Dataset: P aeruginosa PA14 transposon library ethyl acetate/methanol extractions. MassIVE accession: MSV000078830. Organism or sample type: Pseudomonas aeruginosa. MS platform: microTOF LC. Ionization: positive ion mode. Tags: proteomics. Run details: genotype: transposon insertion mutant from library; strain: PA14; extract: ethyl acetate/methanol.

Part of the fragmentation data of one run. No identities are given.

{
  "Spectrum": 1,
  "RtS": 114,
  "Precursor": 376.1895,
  "peaks": {"70.0685": 13, "116.0684": 23, "136.0745": 43, "181.1046": 14, "197.1392": 17, "229.0758": 13, "233.1256": 100, "239.1294": 12, "279.1361": 23, "312.1880": 22}
}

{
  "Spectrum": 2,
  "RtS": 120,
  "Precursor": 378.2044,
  "peaks": {"70.0657": 7, "116.0720": 17, "136.0753": 100, "137.0755": 21, "233.1338": 7, "235.1451": 14, "249.0972": 7, "253.1021": 7, "308.1437": 7, "331.1205": 13}
}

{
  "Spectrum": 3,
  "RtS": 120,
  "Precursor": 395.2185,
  "peaks": {"70.0657": 39, "110.0724": 56, "155.0923": 63, "213.1304": 24, "217.1176": 35, "221.0987": 20, "249.0926": 23, "266.1263": 100, "280.1093": 22, "339.1916": 23}
}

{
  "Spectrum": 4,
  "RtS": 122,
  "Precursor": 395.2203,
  "peaks": {"70.0655": 13, "110.0722": 40, "155.0923": 100, "217.1175": 50, "235.1197": 14, "248.1158": 14, "249.1004": 41, "266.1239": 97, "345.1673": 15, "363.1727": 14}
}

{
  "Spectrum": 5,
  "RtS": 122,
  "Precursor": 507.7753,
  "peaks": {"197.1247": 31, "213.1217": 34, "217.1190": 100, "237.1212": 27, "314.1685": 31, "315.1669": 27, "328.1750": 24, "363.1769": 26, "473.2264": 27, "474.2053": 36}
}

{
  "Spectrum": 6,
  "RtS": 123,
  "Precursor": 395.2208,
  "peaks": {"70.0668": 18, "110.0723": 100, "155.0924": 54, "176.0809": 12, "217.1179": 47, "248.1174": 14, "249.1003": 45, "266.1244": 89, "267.1322": 14, "314.1687": 12}
}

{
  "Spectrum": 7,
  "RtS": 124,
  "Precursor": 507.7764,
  "peaks": {"70.0686": 23, "191.0837": 35, "217.1184": 85, "235.1182": 28, "266.1271": 38, "300.1412": 29, "314.1699": 100, "363.1769": 32, "474.2075": 36, "476.2614": 28}
}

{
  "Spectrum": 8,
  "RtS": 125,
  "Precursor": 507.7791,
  "peaks": {"110.0731": 21, "155.0922": 17, "191.0814": 19, "217.1186": 100, "266.1255": 30, "314.1736": 61, "345.1659": 24, "346.1528": 24, "363.1776": 36, "474.2128": 28}
}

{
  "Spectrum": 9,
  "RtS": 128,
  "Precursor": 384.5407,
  "peaks": {"110.0697": 42, "155.0850": 39, "167.0782": 20, "215.1373": 100, "216.1467": 18, "217.1170": 17, "244.1642": 19, "259.1366": 30, "266.1270": 24, "272.1612": 32}
}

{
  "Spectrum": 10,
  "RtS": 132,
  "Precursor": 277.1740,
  "peaks": {"70.0676": 46, "86.0981": 34, "130.0513": 44, "147.0735": 30, "169.1344": 68, "183.1480": 100, "211.1443": 54, "227.1049": 25, "244.1264": 36, "264.2002": 21}
}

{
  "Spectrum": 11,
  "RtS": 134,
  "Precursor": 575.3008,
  "peaks": {"120.0822": 32, "183.1494": 18, "198.1205": 11, "216.1015": 19, "217.1312": 54, "226.1198": 33, "245.1291": 41, "331.1606": 47, "428.2101": 100, "429.2122": 23}
}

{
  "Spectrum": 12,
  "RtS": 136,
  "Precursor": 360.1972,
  "peaks": {"70.0663": 15, "104.0501": 5, "120.0818": 6, "181.1019": 6, "183.1494": 7, "201.1173": 7, "217.1324": 15, "229.1530": 100, "230.1555": 19, "232.0409": 4}
}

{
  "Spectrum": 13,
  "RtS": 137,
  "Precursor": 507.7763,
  "peaks": {"110.0722": 39, "213.1206": 79, "217.1199": 100, "227.1049": 26, "237.1153": 32, "314.1712": 53, "328.1713": 36, "345.1683": 25, "363.1714": 48, "474.2043": 41}
}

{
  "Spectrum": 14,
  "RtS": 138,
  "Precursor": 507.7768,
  "peaks": {"110.0721": 26, "155.0917": 24, "208.1081": 34, "213.1220": 39, "217.1173": 100, "266.1256": 37, "314.1682": 90, "346.1501": 28, "363.1776": 57, "474.2090": 53}
}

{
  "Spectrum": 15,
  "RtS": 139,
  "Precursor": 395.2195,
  "peaks": {"110.0715": 39, "155.0953": 100, "208.1006": 13, "217.1252": 18, "221.0944": 13, "229.1514": 17, "249.0991": 24, "250.1026": 13, "266.1233": 54, "363.1733": 26}
}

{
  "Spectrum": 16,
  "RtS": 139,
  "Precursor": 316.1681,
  "peaks": {"120.0818": 9, "155.1192": 17, "183.1164": 12, "195.0703": 16, "200.1484": 32, "201.1211": 12, "213.0866": 16, "227.1184": 13, "272.1371": 100, "273.1352": 12}
}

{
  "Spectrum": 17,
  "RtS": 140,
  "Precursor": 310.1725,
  "peaks": {"70.0675": 30, "84.0820": 13, "104.0537": 14, "120.0823": 26, "130.0875": 19, "147.1123": 44, "217.1335": 44, "226.1549": 20, "244.1668": 100, "300.1707": 15}
}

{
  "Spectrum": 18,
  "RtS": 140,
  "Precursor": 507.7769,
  "peaks": {"213.1266": 48, "217.1178": 100, "237.1220": 30, "246.1234": 25, "249.1002": 22, "314.1663": 69, "345.1697": 36, "346.1502": 22, "363.1666": 30, "474.2084": 35}
}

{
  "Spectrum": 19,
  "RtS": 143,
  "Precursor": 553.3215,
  "peaks": {"147.0753": 27, "211.1396": 36, "212.1026": 35, "229.1555": 100, "230.1111": 29, "244.1285": 100, "245.1199": 25, "309.1490": 27, "325.1816": 28, "440.2488": 26}
}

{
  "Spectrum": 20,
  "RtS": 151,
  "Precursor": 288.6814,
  "peaks": {"70.0672": 21, "86.0949": 13, "110.0721": 100, "120.0834": 23, "178.1348": 56, "221.1136": 11, "223.1532": 59, "224.0405": 12, "224.1513": 19, "251.1418": 14}
}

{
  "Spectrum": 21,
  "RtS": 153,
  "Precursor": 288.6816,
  "peaks": {"70.0716": 13, "84.0803": 10, "86.0949": 12, "110.0726": 100, "116.0727": 18, "178.1330": 74, "223.1549": 88, "224.1574": 10, "251.1493": 32, "252.1466": 11}
}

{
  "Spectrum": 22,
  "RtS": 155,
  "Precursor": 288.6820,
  "peaks": {"70.0677": 6, "95.0613": 6, "110.0727": 100, "111.0753": 11, "116.0708": 22, "166.0647": 7, "178.1343": 35, "206.1228": 6, "223.1524": 65, "251.1481": 19}
}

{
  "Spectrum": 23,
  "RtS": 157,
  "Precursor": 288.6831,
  "peaks": {"70.0677": 9, "110.0728": 100, "111.0775": 9, "116.0711": 28, "178.1339": 56, "179.1353": 11, "206.1302": 9, "223.1563": 75, "234.1220": 8, "251.1505": 29}
}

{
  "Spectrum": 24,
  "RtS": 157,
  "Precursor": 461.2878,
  "peaks": {"70.0698": 21, "169.1328": 24, "183.1438": 12, "197.1248": 19, "263.1380": 100, "264.1398": 12, "348.1793": 11, "360.1956": 92, "361.1885": 18, "364.2215": 19}
}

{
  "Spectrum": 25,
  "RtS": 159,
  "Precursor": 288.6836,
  "peaks": {"70.0677": 11, "86.0966": 6, "95.0597": 6, "110.0730": 100, "116.0708": 20, "178.1338": 59, "206.1268": 8, "223.1543": 62, "224.1589": 6, "251.1499": 28}
}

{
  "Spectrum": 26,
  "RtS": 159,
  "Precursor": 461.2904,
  "peaks": {"169.1341": 37, "197.1232": 31, "213.1213": 13, "223.1517": 12, "229.1503": 11, "263.1390": 100, "264.1464": 24, "360.1929": 94, "361.1934": 42, "364.2274": 15}
}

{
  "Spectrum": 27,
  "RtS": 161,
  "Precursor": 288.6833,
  "peaks": {"70.0661": 7, "83.0606": 6, "95.0621": 7, "110.0728": 100, "116.0726": 21, "178.1346": 64, "206.1262": 7, "223.1542": 71, "224.1580": 11, "251.1502": 22}
}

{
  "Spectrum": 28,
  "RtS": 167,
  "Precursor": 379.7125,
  "peaks": {"120.0830": 24, "171.1146": 24, "199.1065": 30, "217.1338": 100, "227.1026": 25, "229.1178": 17, "245.1276": 35, "268.1654": 16, "298.1555": 21, "344.1792": 18}
}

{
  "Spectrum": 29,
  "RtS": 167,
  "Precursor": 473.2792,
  "peaks": {"70.0676": 29, "120.0824": 14, "183.1491": 17, "217.1354": 80, "218.1385": 12, "229.1540": 100, "230.1567": 12, "245.1280": 12, "246.1280": 6, "376.2192": 10}
}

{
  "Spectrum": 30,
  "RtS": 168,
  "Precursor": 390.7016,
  "peaks": {"86.0949": 46, "178.1354": 45, "199.0961": 43, "217.1367": 41, "227.1071": 100, "229.1216": 39, "251.1490": 39, "267.0935": 50, "344.1851": 39, "382.1716": 73}
}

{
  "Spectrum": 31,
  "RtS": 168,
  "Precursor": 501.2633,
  "peaks": {"70.0648": 24, "155.0846": 35, "183.1450": 33, "213.0869": 23, "229.0997": 22, "230.1145": 100, "233.1297": 26, "245.1247": 26, "252.1366": 22, "337.2263": 20}
}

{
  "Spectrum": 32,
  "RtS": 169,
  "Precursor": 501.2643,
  "peaks": {"136.0756": 11, "155.0812": 21, "183.1495": 11, "213.0886": 22, "229.0967": 18, "230.1129": 100, "231.1155": 11, "233.1270": 19, "261.1231": 11, "337.2267": 21}
}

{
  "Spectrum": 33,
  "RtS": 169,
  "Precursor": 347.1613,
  "peaks": {"119.0512": 54, "136.0772": 100, "271.1259": 58, "272.1327": 78, "275.1201": 60, "300.1394": 84, "301.1462": 54, "310.1483": 98, "323.1378": 43, "324.1487": 45}
}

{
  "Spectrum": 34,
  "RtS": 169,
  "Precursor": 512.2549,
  "peaks": {"70.0710": 39, "136.0757": 51, "155.0799": 23, "217.1341": 100, "230.1131": 42, "233.1313": 23, "261.1199": 25, "337.2193": 23, "359.1951": 28, "394.1897": 25}
}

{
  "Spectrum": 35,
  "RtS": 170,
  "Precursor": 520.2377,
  "peaks": {"391.6840": 29, "392.1884": 22, "394.1965": 57, "422.2036": 22, "430.1806": 22, "475.7293": 100, "476.2354": 83, "476.7365": 27, "511.7213": 23, "512.2162": 26}
}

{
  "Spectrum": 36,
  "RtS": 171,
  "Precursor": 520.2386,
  "peaks": {"136.0730": 21, "391.6865": 26, "392.1761": 24, "394.1940": 23, "395.2022": 20, "422.1995": 20, "463.7127": 24, "475.7271": 100, "476.2271": 51, "512.2258": 30}
}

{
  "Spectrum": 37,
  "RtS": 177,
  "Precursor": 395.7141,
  "peaks": {"120.0820": 20, "127.0890": 18, "136.0764": 35, "155.0828": 39, "217.1351": 100, "229.1498": 28, "233.1256": 34, "245.1271": 71, "261.1249": 34, "302.1536": 37}
}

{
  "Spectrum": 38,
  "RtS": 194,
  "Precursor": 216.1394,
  "peaks": {"118.0648": 11, "143.9003": 8, "158.0563": 9, "159.0675": 100, "160.0700": 12, "172.0777": 15, "173.0861": 9, "174.9865": 9, "178.8781": 8, "185.0860": 10}
}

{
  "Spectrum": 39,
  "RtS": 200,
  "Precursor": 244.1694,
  "peaks": {"83.0645": 7, "158.0623": 11, "159.0660": 52, "160.0648": 5, "172.0748": 39, "173.0811": 7, "184.0724": 28, "216.1184": 7, "242.1447": 14, "244.1685": 100}
}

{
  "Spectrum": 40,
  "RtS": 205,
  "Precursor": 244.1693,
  "peaks": {"130.0738": 4, "159.0692": 56, "160.0737": 11, "172.0759": 24, "173.0757": 7, "176.0736": 6, "184.0717": 25, "198.0913": 6, "242.1496": 8, "244.1689": 100}
}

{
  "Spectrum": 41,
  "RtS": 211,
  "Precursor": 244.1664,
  "peaks": {"131.0716": 4, "158.0597": 7, "159.0681": 65, "160.0719": 10, "172.0755": 14, "175.0626": 4, "184.0759": 15, "185.0824": 6, "212.1025": 4, "244.1695": 100}
}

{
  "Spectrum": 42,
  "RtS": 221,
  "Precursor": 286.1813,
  "peaks": {"159.0678": 46, "171.0628": 18, "172.0730": 15, "174.0507": 17, "175.0624": 22, "184.0733": 49, "198.0907": 55, "199.1005": 18, "268.1698": 17, "270.1853": 100}
}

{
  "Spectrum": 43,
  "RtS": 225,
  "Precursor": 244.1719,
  "peaks": {"130.0648": 3, "158.0611": 3, "159.0681": 57, "160.0703": 8, "172.0743": 20, "173.0802": 5, "184.0727": 2, "185.0847": 3, "242.1592": 3, "244.1695": 100}
}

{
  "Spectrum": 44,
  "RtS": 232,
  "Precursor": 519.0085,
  "peaks": {"198.1067": 6, "224.0805": 8, "256.1635": 6, "258.1453": 29, "259.1536": 19, "260.1645": 100, "412.7629": 6, "419.0023": 7, "474.2325": 7, "506.1937": 6}
}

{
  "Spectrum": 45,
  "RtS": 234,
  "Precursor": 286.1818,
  "peaks": {"159.0681": 62, "162.0554": 28, "183.0663": 18, "184.0746": 44, "185.0809": 13, "186.0818": 17, "198.0914": 28, "202.0899": 13, "270.1840": 16, "286.1786": 100}
}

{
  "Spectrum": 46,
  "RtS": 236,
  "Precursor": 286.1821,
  "peaks": {"158.0595": 27, "159.0678": 53, "160.0751": 17, "172.0735": 27, "183.0687": 20, "184.0742": 56, "185.0803": 13, "188.0697": 14, "198.0921": 38, "286.1798": 100}
}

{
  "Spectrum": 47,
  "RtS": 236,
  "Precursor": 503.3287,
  "peaks": {"159.0723": 4, "211.0880": 5, "212.0901": 4, "244.1687": 100, "245.1725": 23, "256.9504": 5, "260.1644": 53, "261.1659": 9, "294.1746": 4, "445.2899": 4}
}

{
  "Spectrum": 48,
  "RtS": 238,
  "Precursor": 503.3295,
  "peaks": {"160.0664": 6, "211.0792": 8, "244.1705": 100, "245.1643": 24, "260.1660": 34, "261.1643": 11, "266.8526": 6, "367.3255": 7, "374.8524": 6, "409.1457": 6}
}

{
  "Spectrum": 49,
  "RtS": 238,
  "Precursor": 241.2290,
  "peaks": {"118.0651": 12, "131.0791": 13, "146.0033": 15, "158.0611": 15, "159.0673": 98, "160.0721": 15, "172.0776": 100, "186.0937": 11, "190.9332": 20, "214.1183": 20}
}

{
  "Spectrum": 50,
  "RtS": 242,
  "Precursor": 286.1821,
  "peaks": {"158.0583": 25, "159.0676": 64, "160.0735": 16, "162.0534": 20, "172.0755": 28, "183.0671": 17, "184.0759": 72, "185.0797": 20, "198.0904": 49, "286.1789": 100}
}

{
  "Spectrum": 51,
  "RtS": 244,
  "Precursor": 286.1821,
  "peaks": {"158.0587": 24, "159.0678": 100, "162.0558": 23, "172.0761": 18, "174.0539": 17, "175.0616": 20, "183.0668": 17, "184.0730": 55, "198.0923": 57, "286.1780": 95}
}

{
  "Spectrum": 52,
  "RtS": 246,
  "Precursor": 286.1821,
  "peaks": {"158.0610": 15, "159.0671": 61, "162.0554": 37, "172.0764": 16, "175.0656": 19, "183.0654": 17, "184.0732": 71, "185.0822": 17, "198.0901": 79, "286.1802": 100}
}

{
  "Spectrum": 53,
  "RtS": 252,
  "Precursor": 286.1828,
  "peaks": {"158.0598": 18, "159.0684": 71, "162.0531": 31, "172.0759": 28, "183.0667": 18, "184.0762": 42, "185.0834": 18, "186.0867": 13, "198.0909": 50, "286.1808": 100}
}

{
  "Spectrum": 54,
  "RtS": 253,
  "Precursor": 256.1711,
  "peaks": {"159.0662": 100, "160.0698": 17, "168.0777": 10, "172.0741": 32, "173.0833": 15, "175.0579": 23, "184.0735": 64, "185.0853": 26, "186.0635": 24, "212.9162": 12}
}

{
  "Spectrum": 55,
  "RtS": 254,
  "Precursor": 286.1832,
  "peaks": {"159.0678": 36, "162.0542": 12, "172.0757": 19, "175.0623": 13, "183.0665": 14, "184.0758": 36, "185.0809": 12, "198.0905": 48, "199.0962": 11, "286.1805": 100}
}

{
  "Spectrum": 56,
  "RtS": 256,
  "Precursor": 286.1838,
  "peaks": {"158.0587": 11, "159.0674": 45, "162.0546": 14, "172.0758": 18, "183.0672": 13, "184.0761": 44, "185.0823": 13, "198.0910": 59, "199.0956": 11, "286.1810": 100}
}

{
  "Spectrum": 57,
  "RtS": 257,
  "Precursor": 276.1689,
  "peaks": {"159.0676": 57, "160.0739": 9, "172.0738": 13, "173.0840": 7, "175.0629": 20, "186.0926": 25, "187.1008": 7, "273.2061": 10, "274.1828": 100, "276.1693": 7}
}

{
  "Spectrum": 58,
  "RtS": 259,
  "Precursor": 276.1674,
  "peaks": {"159.0675": 27, "172.0738": 11, "173.0814": 8, "175.0640": 31, "176.0605": 8, "186.0867": 12, "188.0688": 8, "273.2021": 45, "274.1850": 100, "276.1655": 12}
}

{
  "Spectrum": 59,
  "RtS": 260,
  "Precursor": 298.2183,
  "peaks": {"158.0588": 9, "159.0703": 23, "161.0759": 8, "165.1297": 7, "172.0772": 37, "173.0798": 11, "184.0757": 16, "199.0860": 8, "200.1041": 11, "298.2166": 100}
}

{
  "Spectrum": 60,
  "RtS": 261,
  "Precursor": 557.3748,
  "peaks": {"270.1855": 100, "271.1911": 22, "272.1991": 51, "273.2044": 13, "284.1987": 5, "286.1790": 50, "287.1835": 20, "288.1965": 41, "289.1924": 5, "472.1255": 5}
}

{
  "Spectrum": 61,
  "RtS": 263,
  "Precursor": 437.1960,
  "peaks": {"203.0169": 11, "234.0059": 7, "244.1269": 9, "289.0084": 6, "294.1295": 7, "350.0862": 6, "369.4406": 11, "377.0014": 7, "396.8731": 9, "437.1947": 100}
}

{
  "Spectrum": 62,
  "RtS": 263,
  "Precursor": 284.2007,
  "peaks": {"158.0586": 23, "159.0681": 48, "172.0756": 21, "174.0548": 25, "183.0663": 22, "184.0761": 42, "185.0824": 21, "198.0913": 100, "212.1059": 19, "240.1323": 18}
}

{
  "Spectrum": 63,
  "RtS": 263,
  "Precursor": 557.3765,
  "peaks": {"270.1860": 100, "271.1855": 20, "272.2024": 57, "273.2069": 23, "274.2075": 7, "286.1772": 67, "287.1875": 9, "288.1934": 82, "289.2069": 7, "355.0291": 7}
}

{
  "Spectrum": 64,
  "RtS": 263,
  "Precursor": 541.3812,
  "peaks": {"202.9533": 2, "268.1756": 3, "270.1850": 100, "271.1892": 8, "272.2008": 90, "273.2037": 14, "286.1779": 3, "424.4733": 3, "451.4884": 2, "454.1415": 3}
}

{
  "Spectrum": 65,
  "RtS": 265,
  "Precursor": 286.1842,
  "peaks": {"158.0600": 16, "159.0679": 92, "162.0540": 27, "172.0756": 32, "183.0675": 15, "184.0748": 62, "185.0810": 13, "186.0876": 27, "198.0915": 52, "286.1806": 100}
}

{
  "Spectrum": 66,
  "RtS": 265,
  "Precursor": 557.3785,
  "peaks": {"184.0723": 6, "185.0820": 4, "270.1837": 100, "271.1872": 19, "272.1982": 58, "273.2000": 8, "286.1779": 67, "287.1842": 7, "288.1948": 48, "289.1924": 11}
}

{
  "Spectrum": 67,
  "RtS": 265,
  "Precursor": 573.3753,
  "peaks": {"159.0672": 4, "184.0735": 3, "198.0900": 4, "212.1036": 3, "286.1788": 100, "287.1828": 21, "288.1955": 48, "289.2013": 8, "489.2702": 2, "491.5852": 2}
}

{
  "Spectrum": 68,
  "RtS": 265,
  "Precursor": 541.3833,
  "peaks": {"185.0855": 6, "258.0432": 5, "270.1840": 100, "271.1841": 21, "272.2007": 84, "273.2059": 6, "286.1896": 4, "338.8824": 4, "358.3390": 5, "443.2181": 4}
}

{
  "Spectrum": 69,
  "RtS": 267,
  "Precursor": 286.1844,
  "peaks": {"159.0688": 51, "162.0555": 18, "172.0756": 18, "183.0681": 15, "184.0766": 39, "185.0823": 11, "186.0855": 12, "198.0914": 51, "199.0956": 11, "286.1811": 100}
}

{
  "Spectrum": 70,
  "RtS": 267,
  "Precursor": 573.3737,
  "peaks": {"162.0588": 4, "172.0794": 4, "188.0724": 2, "258.1465": 2, "286.1803": 100, "287.1831": 22, "288.1968": 47, "289.2018": 4, "315.8332": 2, "429.1225": 2}
}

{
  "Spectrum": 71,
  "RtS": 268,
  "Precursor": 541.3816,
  "peaks": {"184.0643": 5, "270.1854": 96, "271.1879": 27, "272.2003": 100, "273.2049": 15, "286.1747": 10, "293.8677": 5, "442.4685": 6, "452.1477": 5, "454.9305": 5}
}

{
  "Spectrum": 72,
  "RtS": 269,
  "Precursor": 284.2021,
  "peaks": {"159.0674": 77, "160.0722": 23, "162.0537": 36, "172.0751": 50, "184.0765": 67, "185.0832": 29, "186.0587": 20, "198.0907": 84, "212.1069": 21, "284.2022": 100}
}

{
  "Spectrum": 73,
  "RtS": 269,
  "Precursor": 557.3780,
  "peaks": {"185.0860": 6, "270.1820": 100, "271.1898": 13, "272.2001": 67, "273.2050": 8, "284.2021": 6, "286.1822": 23, "288.1962": 49, "325.8573": 5, "353.0386": 5}
}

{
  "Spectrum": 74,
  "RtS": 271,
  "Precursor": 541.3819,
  "peaks": {"185.0815": 2, "269.2554": 1, "270.1845": 100, "271.1867": 17, "272.2004": 65, "273.2034": 9}
}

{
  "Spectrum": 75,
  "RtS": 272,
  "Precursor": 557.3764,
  "peaks": {"270.1832": 100, "271.1861": 27, "272.2019": 81, "273.2044": 19, "274.1991": 7, "284.2039": 23, "285.2101": 9, "286.1803": 9, "288.1981": 75, "289.1986": 17}
}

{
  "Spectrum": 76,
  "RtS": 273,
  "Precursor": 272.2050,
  "peaks": {"159.0694": 49, "160.0738": 6, "168.0811": 2, "172.0768": 22, "173.0806": 5, "184.0772": 21, "185.0831": 13, "186.0907": 5, "270.1875": 31, "272.2039": 100}
}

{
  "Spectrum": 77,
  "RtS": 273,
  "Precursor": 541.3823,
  "peaks": {"159.0761": 2, "185.0778": 3, "186.0937": 3, "269.2564": 5, "270.1845": 73, "271.1888": 11, "272.1999": 100, "273.2050": 12, "274.2134": 2, "315.7772": 2}
}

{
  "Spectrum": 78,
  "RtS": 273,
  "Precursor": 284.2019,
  "peaks": {"158.0572": 17, "159.0688": 100, "162.0592": 22, "172.0754": 45, "174.0546": 26, "175.0657": 29, "184.0742": 50, "185.0845": 25, "198.0951": 28, "284.2036": 33}
}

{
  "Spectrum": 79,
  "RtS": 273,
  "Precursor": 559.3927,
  "peaks": {"162.0540": 2, "185.0839": 2, "270.1858": 47, "271.1892": 7, "272.2016": 100, "273.2045": 12, "274.2097": 4, "288.1975": 69, "289.1979": 17, "290.2154": 3}
}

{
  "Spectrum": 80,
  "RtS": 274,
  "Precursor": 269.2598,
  "peaks": {"158.0602": 3, "159.0686": 70, "160.0739": 5, "168.0796": 10, "172.0761": 42, "173.0828": 5, "184.0768": 100, "185.0822": 50, "186.0907": 16, "198.0908": 9}
}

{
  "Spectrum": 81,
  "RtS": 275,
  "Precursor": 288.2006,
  "peaks": {"158.0602": 4, "159.0688": 61, "160.0710": 5, "162.0550": 14, "172.0756": 13, "173.0822": 2, "175.0630": 4, "186.0917": 18, "270.1862": 3, "288.1982": 100}
}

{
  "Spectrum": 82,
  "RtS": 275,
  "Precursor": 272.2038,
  "peaks": {"159.0690": 28, "160.0712": 3, "172.0753": 13, "173.0820": 4, "175.0610": 4, "184.0756": 21, "185.0822": 8, "186.0897": 5, "270.1855": 24, "272.2011": 100}
}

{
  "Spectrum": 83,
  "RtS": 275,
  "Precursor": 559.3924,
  "peaks": {"270.1817": 65, "271.1914": 11, "272.2068": 51, "273.2045": 28, "287.1758": 7, "288.1972": 100, "289.2021": 27, "401.1526": 8, "453.9394": 7, "494.8578": 7}
}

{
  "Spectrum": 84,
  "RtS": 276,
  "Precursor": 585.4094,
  "peaks": {"159.0717": 7, "288.1953": 54, "296.2055": 17, "298.2182": 100, "299.2144": 32, "314.2039": 11, "391.1934": 7, "405.1544": 9, "429.3213": 9, "466.1617": 9}
}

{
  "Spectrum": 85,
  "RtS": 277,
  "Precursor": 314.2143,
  "peaks": {"158.0572": 11, "159.0680": 67, "160.0721": 16, "162.0532": 12, "172.0759": 40, "175.0621": 14, "184.0755": 20, "188.0718": 18, "198.0902": 18, "314.2125": 100}
}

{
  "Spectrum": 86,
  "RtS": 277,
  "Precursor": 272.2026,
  "peaks": {"159.0678": 30, "160.0749": 4, "172.0755": 16, "173.0799": 3, "175.0609": 4, "184.0746": 45, "185.0820": 12, "186.0840": 5, "270.1855": 43, "272.2017": 100}
}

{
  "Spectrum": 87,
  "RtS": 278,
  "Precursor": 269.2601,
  "peaks": {"156.0757": 7, "159.0696": 68, "160.0771": 9, "168.0801": 6, "169.0830": 9, "172.0772": 34, "184.0761": 87, "185.0814": 100, "186.0925": 11, "198.0893": 8}
}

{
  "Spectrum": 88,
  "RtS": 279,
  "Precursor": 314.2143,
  "peaks": {"158.0598": 16, "159.0676": 91, "162.0550": 22, "172.0762": 36, "175.0646": 15, "176.0646": 12, "184.0759": 28, "188.0719": 14, "198.0905": 12, "314.2117": 100}
}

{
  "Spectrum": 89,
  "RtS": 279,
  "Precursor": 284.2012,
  "peaks": {"159.0672": 68, "162.0556": 25, "172.0754": 31, "174.0549": 26, "175.0611": 62, "184.0755": 48, "185.0813": 32, "186.0606": 24, "198.0918": 47, "284.2015": 100}
}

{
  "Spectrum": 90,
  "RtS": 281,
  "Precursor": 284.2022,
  "peaks": {"159.0684": 35, "162.0552": 11, "172.0743": 20, "175.0621": 58, "184.0757": 41, "185.0810": 26, "186.0598": 44, "188.0690": 21, "198.0923": 28, "284.1992": 100}
}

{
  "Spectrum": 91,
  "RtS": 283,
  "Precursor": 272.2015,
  "peaks": {"159.0695": 35, "168.0776": 7, "170.0554": 5, "172.0765": 21, "175.0590": 16, "184.0757": 29, "185.0809": 24, "242.9037": 4, "270.1891": 36, "272.2004": 100}
}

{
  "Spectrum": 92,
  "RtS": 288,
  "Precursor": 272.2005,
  "peaks": {"159.0682": 56, "168.0750": 8, "172.0766": 13, "175.0623": 49, "184.0719": 26, "185.0833": 19, "186.0656": 8, "198.0863": 9, "270.1869": 57, "272.1995": 100}
}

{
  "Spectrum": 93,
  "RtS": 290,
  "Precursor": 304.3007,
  "peaks": {"91.0551": 22, "146.0572": 10, "159.0686": 38, "172.0734": 23, "173.9430": 9, "186.0897": 10, "212.2424": 15, "232.0899": 9, "302.2078": 100, "304.2962": 24}
}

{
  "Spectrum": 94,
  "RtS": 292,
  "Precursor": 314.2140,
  "peaks": {"158.0603": 12, "159.0679": 28, "162.0563": 7, "172.0749": 25, "175.0623": 10, "184.0736": 13, "185.0826": 9, "198.0914": 24, "312.2251": 16, "314.2110": 100}
}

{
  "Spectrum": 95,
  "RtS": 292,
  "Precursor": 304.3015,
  "peaks": {"159.0686": 19, "172.0800": 8, "175.0652": 21, "219.0897": 7, "248.1574": 7, "263.9341": 7, "284.2017": 13, "299.9082": 8, "301.2232": 24, "302.2142": 100}
}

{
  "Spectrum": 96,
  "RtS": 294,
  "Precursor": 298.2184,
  "peaks": {"159.0669": 24, "160.0722": 9, "172.0760": 34, "173.0735": 7, "184.0761": 16, "185.0773": 9, "186.0889": 9, "198.0936": 8, "296.1989": 10, "298.2160": 100}
}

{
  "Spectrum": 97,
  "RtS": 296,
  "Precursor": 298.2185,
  "peaks": {"159.0695": 34, "168.0831": 8, "172.0759": 25, "184.0726": 25, "185.0821": 15, "186.0878": 13, "198.0885": 8, "210.0901": 9, "296.1985": 17, "298.2147": 100}
}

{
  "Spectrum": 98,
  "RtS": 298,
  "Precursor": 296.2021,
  "peaks": {"159.0671": 53, "168.0799": 11, "172.0770": 29, "184.0754": 100, "185.0828": 65, "186.0915": 14, "198.0923": 20, "210.0873": 12, "211.0972": 18, "296.2030": 33}
}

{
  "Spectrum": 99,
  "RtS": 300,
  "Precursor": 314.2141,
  "peaks": {"158.0601": 12, "159.0673": 55, "160.0735": 11, "162.0549": 11, "172.0763": 23, "175.0631": 18, "184.0761": 28, "198.0919": 41, "312.2316": 25, "314.2119": 100}
}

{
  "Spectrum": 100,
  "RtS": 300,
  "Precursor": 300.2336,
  "peaks": {"159.0686": 22, "160.0741": 4, "172.0763": 18, "173.0802": 4, "184.0763": 17, "185.0831": 8, "186.0923": 4, "198.0879": 5, "298.2169": 53, "300.2323": 100}
}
